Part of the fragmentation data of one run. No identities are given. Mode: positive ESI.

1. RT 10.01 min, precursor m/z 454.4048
55.0550/102
57.0706/67
60.0451/121
69.0705/176
81.0705/122
83.0861/474
95.0859/74
97.1016/87
109.1016/74
454.4049/1000

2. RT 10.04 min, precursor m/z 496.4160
107.0859/104
109.1015/116
121.1015/124
133.1011/123
159.1169/168
173.1321/119
229.1952/591
243.2106/147
479.3891/102
496.4155/1000

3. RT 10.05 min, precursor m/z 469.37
63.9948/127
81.0703/144
83.0858/123
95.0859/146
107.0856/103
119.0854/95
133.1010/109
189.1637/212
217.1583/1000
218.1618/103

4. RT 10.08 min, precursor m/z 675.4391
81.0703/44
307.1663/988
675.4344/1000

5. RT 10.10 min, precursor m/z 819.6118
361.2344/142
379.2456/921
380.2510/97
819.6105/1000

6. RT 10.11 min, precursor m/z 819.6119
361.2352/179
362.2384/64
379.2451/1000
380.2491/283
819.6110/680

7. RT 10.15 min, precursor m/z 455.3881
69.0704/354
83.0857/345
95.0858/968
97.1016/532
107.0858/546
109.1014/1000
121.1014/776
123.1169/485
135.1168/524
149.1323/361

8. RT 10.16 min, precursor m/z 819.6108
66.0535/50
361.2342/218
379.2451/1000
380.2502/114
819.6103/942

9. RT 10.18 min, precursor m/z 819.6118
361.2343/204
379.2452/1000
380.2489/332
819.6099/643

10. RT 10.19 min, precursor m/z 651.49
140.0815/90
165.0908/135
222.1235/1000
223.1269/164
224.1400/40

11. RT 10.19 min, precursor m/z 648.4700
140.0818/93
164.0828/68
165.0909/200
203.1065/204
205.1221/53
217.1217/61
222.1235/1000
428.3639/124

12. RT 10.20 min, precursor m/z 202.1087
79.0294/40
93.0449/70
120.0557/162
121.0634/40
134.0710/44
145.1009/43
161.0821/1000
162.0862/53
179.0926/59
202.1088/153

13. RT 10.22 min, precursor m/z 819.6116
361.2351/132
379.2454/1000
380.2491/96
819.6108/876

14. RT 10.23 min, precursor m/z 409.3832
81.0703/473
95.0859/1000
107.0858/258
109.1013/841
121.1013/347
123.1169/447
135.1166/303
137.1324/438
149.1322/334
163.1478/300

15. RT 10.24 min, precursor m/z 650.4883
140.0816/80
164.0831/76
165.0910/223
203.1065/107
205.1219/41
222.1236/1000
223.1272/68
428.3642/73

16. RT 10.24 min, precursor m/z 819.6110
361.2352/116
379.2455/1000
380.2487/289
819.6102/605

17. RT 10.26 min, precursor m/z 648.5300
64.0009/462
165.0908/272
203.1060/204
221.1510/221
222.1235/1000
419.3123/628
420.3170/276
428.3640/172
449.3601/538
450.3621/191

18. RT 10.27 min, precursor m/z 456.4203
57.0707/37
60.0451/112
71.0862/34
81.0704/197
93.0701/42
95.0859/66
107.0859/38
109.1015/55
121.1012/36
456.4203/1000

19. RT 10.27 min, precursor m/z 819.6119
361.2348/147
379.2456/1000
380.2493/97
819.6102/848

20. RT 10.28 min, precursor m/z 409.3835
81.0704/555
95.0859/1000
107.0859/286
109.1014/607
121.1014/332
123.1168/324
135.1167/293
137.1324/465
149.1324/367
163.1480/229

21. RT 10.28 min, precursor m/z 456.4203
57.0705/49
60.0451/181
70.0657/66
71.0860/55
81.0703/334
85.1016/46
93.0703/65
95.0858/91
107.0858/52
456.4198/1000

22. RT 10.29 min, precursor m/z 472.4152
58.0294/207
81.0702/214
95.0857/104
147.1168/95
159.1166/152
161.1319/98
395.3684/137
454.4041/950
455.4071/232
472.4148/1000

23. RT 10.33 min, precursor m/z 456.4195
57.0705/36
60.0450/125
70.0657/61
81.0703/194
93.0703/45
95.0858/54
107.0857/38
109.1012/36
438.4092/37
456.4198/1000

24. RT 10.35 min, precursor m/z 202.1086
79.0297/54
93.0451/49
120.0558/154
145.1009/59
161.0821/1000
179.0921/58
202.1084/128

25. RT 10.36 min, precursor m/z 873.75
165.0905/155
460.2210/120
461.2261/100
462.2320/100
533.2538/374
534.2572/1000
535.2598/690
593.2716/368
594.2778/690
595.2814/545

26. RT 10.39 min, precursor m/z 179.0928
56.0138/239
68.0500/61
95.0609/272
97.0400/166
110.0714/71
120.0557/44
136.0869/85
137.0821/1000
162.1021/40
179.0929/142

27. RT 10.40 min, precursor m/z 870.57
459.2176/206
460.2231/91
492.2518/49
519.2386/126
531.2396/99
532.2446/57
533.2549/1000
591.2582/45
592.2678/358
593.2758/566

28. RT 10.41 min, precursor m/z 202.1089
79.0297/49
93.0453/59
120.0559/170
121.0640/61
134.0711/57
145.1010/40
159.1171/45
161.0822/1000
179.0925/75
202.1092/150

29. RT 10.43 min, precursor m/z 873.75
460.2210/126
461.2270/124
533.2545/455
534.2582/1000
535.2616/723
536.2651/74
592.2672/76
593.2731/464
594.2784/773
595.2823/508

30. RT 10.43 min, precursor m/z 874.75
165.0910/383
461.2270/163
533.2529/254
534.2573/906
535.2608/1000
536.2635/473
593.2740/257
594.2779/534
595.2791/714
596.2844/367

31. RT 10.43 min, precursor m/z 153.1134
59.0611/116
70.0656/161
85.0764/122
95.0607/331
109.0762/121
110.0716/197
111.0919/271
112.0873/810
136.0869/635
153.1133/1000

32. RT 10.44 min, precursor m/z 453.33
187.0365/339
208.8834/237
226.8937/229
285.8159/250
291.8047/165
308.8079/685
318.7916/1000
325.8107/226
326.8169/180
336.8026/810

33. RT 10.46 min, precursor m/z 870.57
459.2184/202
460.2252/81
492.2527/45
519.2394/108
531.2399/103
532.2459/53
533.2558/1000
591.2596/43
592.2689/374
593.2768/552

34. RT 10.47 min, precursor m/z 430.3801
57.0705/50
151.0754/45
164.0830/318
165.0908/1000
166.0943/155
167.0701/125
205.1220/90
430.3805/43

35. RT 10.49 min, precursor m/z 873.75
460.2216/134
461.2263/128
533.2546/472
534.2584/1000
535.2612/728
536.2635/76
592.2697/73
593.2736/449
594.2777/793
595.2827/549

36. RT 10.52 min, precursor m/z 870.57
459.2181/207
460.2249/79
492.2509/48
519.2394/108
531.2401/87
532.2454/47
533.2554/1000
591.2622/46
592.2686/364
593.2764/572

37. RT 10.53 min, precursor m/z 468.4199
69.0705/848
81.0704/1000
84.0813/612
93.0703/291
95.0860/641
107.0858/372
109.1015/377
121.1014/292
135.1168/292
468.4215/362

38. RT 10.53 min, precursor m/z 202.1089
79.0296/47
93.0451/75
120.0558/143
121.0638/56
134.0714/41
161.0822/1000
179.0934/54
202.1085/100

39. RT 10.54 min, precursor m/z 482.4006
64.0485/200
69.0705/473
81.0704/1000
93.0704/301
95.0861/376
107.0857/264
109.1015/277
121.1012/203
439.8429/155
482.4008/268

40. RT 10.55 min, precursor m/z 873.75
63.9085/511
460.2205/156
461.2276/140
533.2552/373
534.2586/1000
535.2622/624
592.2715/69
593.2733/518
594.2786/787
595.2850/407

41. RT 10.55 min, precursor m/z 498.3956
69.0705/231
81.0704/259
93.0703/195
107.0858/197
121.1016/215
204.1751/1000
272.2379/249
466.3678/236
480.3817/259
498.3979/404

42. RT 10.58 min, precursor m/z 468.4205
69.0705/706
81.0704/1000
84.0814/505
93.0704/183
95.0858/554
107.0856/302
109.1015/424
121.1013/278
135.1169/207
468.4175/211

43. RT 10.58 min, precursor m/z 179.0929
56.0138/313
95.0608/269
97.0401/195
97.0762/90
110.0714/100
136.0869/133
137.0822/1000
138.1020/82
161.0821/72
179.0931/150

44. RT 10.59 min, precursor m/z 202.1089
93.0452/60
120.0559/153
121.0638/60
134.0715/41
161.0822/1000
162.0866/41
179.0927/50
202.1085/100

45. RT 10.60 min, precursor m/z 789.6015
311.2961/59
333.2029/120
393.2245/1000
533.3630/185
789.6033/302

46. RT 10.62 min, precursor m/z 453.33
187.0365/565
208.8826/211
226.8934/259
285.8145/225
291.8036/146
308.8074/696
318.7917/1000
325.8102/251
326.8185/161
336.8025/749

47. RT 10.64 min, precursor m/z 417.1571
64.0530/213
64.0568/143
98.0969/232
113.1027/23
150.0673/50
151.0754/284
182.1540/122
191.1066/46
236.0118/30
417.1570/1000

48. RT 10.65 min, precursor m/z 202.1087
79.0295/43
93.0450/73
119.0607/42
120.0557/172
134.0712/44
161.0820/1000
162.0861/61
179.0932/60
202.1083/115

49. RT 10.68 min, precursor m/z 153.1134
59.0609/100
70.0657/144
95.0606/266
109.0763/118
110.0715/129
111.0801/149
111.0918/284
112.0872/757
136.0868/516
153.1132/1000

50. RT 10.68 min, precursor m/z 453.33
187.0366/594
208.8831/232
226.8931/254
285.8141/170
291.8045/157
308.8073/604
318.7919/1000
325.8102/272
326.8181/179
336.8024/821

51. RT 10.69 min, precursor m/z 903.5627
459.2204/336
460.2243/1000
461.2299/316
492.2523/605
505.2227/324
519.2385/519
520.2476/293
531.2396/286
547.2686/232
825.5304/401

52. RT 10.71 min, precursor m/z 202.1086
79.0295/51
93.0450/50
120.0556/149
121.0638/45
134.0717/42
161.0819/1000
162.0883/46
179.0927/62
202.1083/128

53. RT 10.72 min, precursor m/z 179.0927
56.0138/351
95.0606/284
97.0400/187
110.0717/101
136.0866/157
137.0819/1000
138.1023/96
161.0819/74
162.1022/78
179.0928/178

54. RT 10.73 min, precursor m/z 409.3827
81.0703/511
95.0858/1000
107.0856/271
109.1013/746
121.1013/334
123.1169/438
135.1167/301
137.1329/501
149.1322/329
203.1794/235

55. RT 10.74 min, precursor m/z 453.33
187.0363/699
208.8821/210
226.8927/217
285.8147/263
291.8052/175
308.8075/624
318.7916/1000
325.8096/261
326.8170/150
336.8028/689

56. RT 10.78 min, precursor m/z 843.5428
477.2675/41
491.2087/75
492.2138/61
503.2443/1000
504.2484/170
521.2555/307
522.2573/40
537.2501/68
565.2448/298
566.2443/56

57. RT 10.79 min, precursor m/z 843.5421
477.2629/42
491.2031/64
492.2105/81
503.2440/1000
504.2473/569
521.2545/299
522.2576/179
537.2463/60
565.2442/317
566.2479/173

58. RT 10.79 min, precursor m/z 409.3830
81.0703/666
95.0858/1000
107.0855/335
109.1011/896
121.1012/449
123.1169/427
135.1167/301
137.1325/762
147.1166/254
149.1324/353

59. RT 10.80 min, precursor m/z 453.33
63.9977/247
187.0364/509
208.8829/193
226.8934/292
285.8153/247
308.8073/709
318.7917/1000
325.8100/232
326.8170/199
336.8025/871

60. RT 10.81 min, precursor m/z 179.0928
56.0138/473
68.0500/63
95.0607/296
97.0399/228
110.0718/107
136.0870/172
137.0820/1000
138.1024/84
161.0817/64
179.0931/159

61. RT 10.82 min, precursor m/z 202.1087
93.0452/45
120.0559/159
161.0822/1000
179.0928/61
202.1087/113

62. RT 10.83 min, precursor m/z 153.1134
70.0657/156
71.0609/126
85.0764/148
95.0608/310
110.0717/199
111.0802/155
111.0919/283
112.0872/865
136.0868/609
153.1133/1000

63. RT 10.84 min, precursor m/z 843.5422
477.2650/54
491.2060/80
492.2110/53
503.2443/1000
504.2480/156
521.2548/290
522.2574/44
537.2507/56
565.2445/338
566.2473/62

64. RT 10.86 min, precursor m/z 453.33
187.0366/528
208.8827/235
226.8938/249
285.8159/277
287.8325/133
308.8074/708
318.7917/1000
325.8102/223
326.8180/180
336.8029/830

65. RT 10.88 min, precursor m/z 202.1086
93.0451/62
120.0558/139
121.0634/58
134.0713/48
159.1168/44
161.0820/1000
179.0917/70
202.1082/146

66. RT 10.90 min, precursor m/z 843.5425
477.2663/45
491.2071/77
492.2125/54
503.2445/1000
504.2479/160
521.2551/304
522.2579/48
537.2501/55
565.2452/336
566.2485/60

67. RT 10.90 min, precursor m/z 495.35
64.0498/209
64.0536/283
226.8940/151
285.8155/227
291.8057/140
308.8080/281
318.7924/971
319.7957/167
325.8109/239
336.8030/1000

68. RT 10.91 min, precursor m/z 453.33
187.0363/522
208.8827/197
226.8929/213
285.8156/254
291.8051/162
308.8073/703
318.7921/1000
325.8110/255
326.8176/158
336.8027/873

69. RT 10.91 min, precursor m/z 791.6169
335.2190/197
395.2401/1000
396.2425/75

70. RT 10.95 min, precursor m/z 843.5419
477.2638/55
491.2063/82
492.2133/59
503.2440/1000
504.2476/136
521.2544/277
522.2607/57
537.2478/68
565.2445/324
566.2476/57

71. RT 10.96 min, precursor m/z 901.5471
499.2136/250
517.2229/255
518.2265/73
529.2238/227
535.2312/61
545.2183/1000
546.2206/137
555.1996/65
573.2137/276
605.2374/122

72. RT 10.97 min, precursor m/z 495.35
226.8933/136
285.8154/196
308.8076/231
318.7916/827
319.7944/158
325.8099/178
336.8026/1000
337.8046/136
363.7892/123
381.8000/155

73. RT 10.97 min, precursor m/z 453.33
187.0364/503
208.8827/224
226.8933/235
285.8165/205
291.8042/142
308.8074/756
318.7918/1000
325.8103/263
326.8167/159
336.8021/772

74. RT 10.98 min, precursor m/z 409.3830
81.0703/554
95.0859/1000
107.0857/344
109.1012/767
121.1017/386
123.1170/386
135.1170/264
137.1326/645
149.1323/340
231.2105/288

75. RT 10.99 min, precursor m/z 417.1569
98.0968/208
150.0677/86
151.0753/268
153.0545/24
159.0826/20
182.1543/89
191.1066/76
236.0104/34
385.2335/34
417.1567/1000

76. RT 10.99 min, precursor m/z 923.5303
81.0704/76
551.2055/1000
552.2072/131
585.2092/72
595.1948/238
627.2211/71
645.2301/77

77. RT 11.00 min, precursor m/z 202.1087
79.0295/53
93.0451/60
119.0605/48
120.0557/158
121.0634/42
134.0714/44
145.1011/49
161.0821/1000
179.0926/53
202.1082/142

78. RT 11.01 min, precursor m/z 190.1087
66.0343/185
67.0297/215
80.0500/243
107.0607/672
122.0715/174
148.0866/864
149.0818/1000
150.0900/373
163.0979/222
190.1079/645

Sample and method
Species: Euphorbiaceae
Instrument: Q-Exactive Plus
Preparation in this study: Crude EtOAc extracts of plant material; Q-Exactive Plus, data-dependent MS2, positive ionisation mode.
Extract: ethyl acetate
Method: Q-Exactive Plus, ddMS2, positive mode
Material: plant crude extract
Setting: New Caledonia
Study: New Caledonian Euphorbiaceae part1
Tags: euphorbiaceae, new-caledonia
